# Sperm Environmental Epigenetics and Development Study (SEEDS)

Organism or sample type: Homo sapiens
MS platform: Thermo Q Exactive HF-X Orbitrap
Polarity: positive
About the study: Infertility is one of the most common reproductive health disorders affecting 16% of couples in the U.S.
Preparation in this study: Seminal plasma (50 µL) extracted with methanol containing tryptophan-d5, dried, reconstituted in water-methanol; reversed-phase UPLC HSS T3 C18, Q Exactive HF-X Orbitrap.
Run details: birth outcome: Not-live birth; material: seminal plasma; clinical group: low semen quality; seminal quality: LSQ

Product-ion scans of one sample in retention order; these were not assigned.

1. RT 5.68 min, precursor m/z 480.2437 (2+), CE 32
Ion m/z|Intensity
70.065|4
72.081|44
87.055|4
88.039|12
112.087|3
115.087|3
127.087|14
141.102|18
169.097|19
186.124|100
187.108|6
187.126|3
214.118|31
215.100|5
239.150|8
241.130|3
259.092|4
313.187|4
403.230|4
416.178|4
433.204|3
532.273|33
533.276|6
647.300|15
648.300|4
746.369|29
747.370|9
855.422|3

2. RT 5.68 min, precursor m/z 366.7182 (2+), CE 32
Ion m/z|Intensity
70.029|6
72.081|11
84.081|21
87.055|31
88.039|22
110.072|35
133.061|5
138.056|4
156.077|100
157.081|5
186.125|6
255.179|16
256.185|6
278.180|16
289.187|7
306.694|7
309.697|7
314.690|9
326.686|11
334.239|17
335.175|7
349.204|5
349.692|38
350.196|9
358.209|12
358.706|5
366.716|15
400.286|5
418.300|7
442.214|6
442.724|4
463.319|15
473.301|9
511.368|4
577.359|39
578.365|10

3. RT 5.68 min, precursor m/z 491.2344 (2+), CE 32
Ion m/z|Intensity
70.065|2
72.081|8
84.044|1
87.055|1
88.039|1
112.087|1
115.087|1
127.087|2
141.102|2
169.098|3
186.124|13
187.109|1
214.119|5
215.100|1
239.151|3
259.092|1
274.189|1
287.135|1
353.187|1
362.191|3
378.212|2
403.230|2
403.710|1
416.174|1
417.707|1
418.203|1
426.713|12
427.214|4
450.196|5
482.722|4
483.222|2
491.234|100
532.273|7
533.276|1
751.323|1
959.485|2

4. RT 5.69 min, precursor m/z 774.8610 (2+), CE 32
Ion m/z|Intensity
110.072|15
129.102|16
156.076|5
183.077|16
211.070|7
216.097|6
237.087|6
245.125|6
355.168|10
390.210|6
477.241|17
489.274|6
552.305|7
576.314|24
609.805|5
691.337|22
712.838|5
714.842|100
715.331|46
726.844|88
727.331|38
735.850|22
736.344|8
738.828|5
741.846|20
742.336|10
747.848|81
748.333|44
756.855|47
757.344|25
765.868|14
766.348|8
774.870|43
819.425|7
947.505|7
1218.634|8

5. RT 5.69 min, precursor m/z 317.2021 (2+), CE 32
Ion m/z|Intensity
72.081|3
83.086|3
84.044|7
84.081|6
85.029|9
86.096|3
92.097|2
110.072|3
111.080|2
116.071|3
117.074|2
130.051|4
139.075|3
152.071|3
153.040|9
157.086|9
175.097|5
253.642|4
254.142|3
259.120|5
267.642|4
276.153|7
276.676|3
285.687|13
286.189|5
286.695|7
294.194|4
294.692|47
295.194|15
298.459|2
299.154|6
299.658|3
302.776|2
308.167|7
308.688|4
317.204|100

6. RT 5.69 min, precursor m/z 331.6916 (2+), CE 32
Ion m/z|Intensity
70.065|18
72.081|19
79.694|9
84.045|14
84.081|12
94.429|8
102.054|8
110.072|37
110.087|10
112.087|7
116.070|12
156.076|15
175.119|13
213.098|10
239.164|12
248.172|25
248.664|12
257.174|22
271.174|19
277.539|8
280.178|83
280.680|35
303.180|67
303.683|21
308.688|22
312.177|9
314.176|10
322.690|50
323.194|17
331.693|100
450.285|9
616.079|9

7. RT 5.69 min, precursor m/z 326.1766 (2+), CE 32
Ion m/z|Intensity
56.050|9
70.065|55
71.434|8
72.081|23
74.060|11
82.066|10
84.044|70
84.081|14
86.097|13
100.075|11
100.559|8
102.055|11
110.072|100
112.114|8
152.072|15
183.152|10
187.108|56
211.147|8
216.983|9
251.148|13
338.183|15
524.292|10

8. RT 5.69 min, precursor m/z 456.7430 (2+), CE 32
Ion m/z|Intensity
72.081|4
84.044|4
84.081|12
86.097|38
88.039|9
110.072|66
120.081|11
129.102|18
138.092|4
141.103|9
156.103|6
159.078|3
183.114|8
184.097|3
201.124|100
202.126|6
208.060|7
229.118|16
248.159|10
251.151|5
266.160|14
322.186|4
342.689|4
344.142|6
373.140|9
385.218|8
399.232|5
406.222|3
437.214|6
439.167|6
447.734|7
448.237|3
456.744|39
565.308|6
569.338|5
684.368|15

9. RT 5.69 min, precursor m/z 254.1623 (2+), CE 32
Ion m/z|Intensity
52.939|14
56.978|13
72.081|40
84.080|15
85.040|21
99.091|44
114.104|18
120.656|14
127.087|100
136.075|21
167.318|14
208.097|21
208.142|29
236.152|34
241.039|17
245.157|35
305.290|15
346.064|19

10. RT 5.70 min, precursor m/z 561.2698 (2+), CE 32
Ion m/z|Intensity
84.044|34
84.081|29
86.097|100
87.100|6
88.039|7
101.071|16
102.055|8
106.049|8
110.072|85
129.102|31
130.050|6
156.076|9
185.163|11
186.123|7
187.144|20
195.080|6
197.129|7
201.124|25
215.138|8
243.135|7
251.148|7
519.246|19
519.750|6
532.269|23
534.267|12
536.502|6
539.506|9
539.748|6
547.008|10
547.254|8
551.516|9
551.769|13
556.046|11
556.271|19
647.293|7
746.368|20

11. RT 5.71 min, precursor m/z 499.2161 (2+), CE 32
Ion m/z|Intensity
70.065|5
72.081|10
84.044|3
112.087|4
115.087|3
141.103|3
185.103|4
186.124|14
214.119|6
239.152|4
306.114|3
322.642|3
331.151|3
331.646|13
332.147|5
340.158|43
340.658|11
351.135|7
352.159|3
352.657|6
353.156|3
361.169|39
361.668|14
370.174|10
370.675|3
377.153|5
394.175|5
425.690|9
426.186|6
434.695|23
435.198|6
490.211|12
490.707|15
491.199|4
499.217|100
537.233|4

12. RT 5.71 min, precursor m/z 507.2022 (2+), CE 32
Ion m/z|Intensity
72.081|77
100.076|10
102.055|9
110.072|10
112.087|13
127.087|20
141.102|23
169.097|20
185.104|17
186.124|100
197.130|10
214.119|34
239.151|12
329.193|10
367.106|10
369.155|41
369.654|16
400.649|10
410.151|20
419.680|12
425.127|14
433.204|44
433.678|49
434.183|21
442.679|15
446.684|11
455.198|82
455.698|42
463.171|10
482.138|24
498.197|28
498.692|20
507.201|85
581.202|23
701.215|15
800.283|10
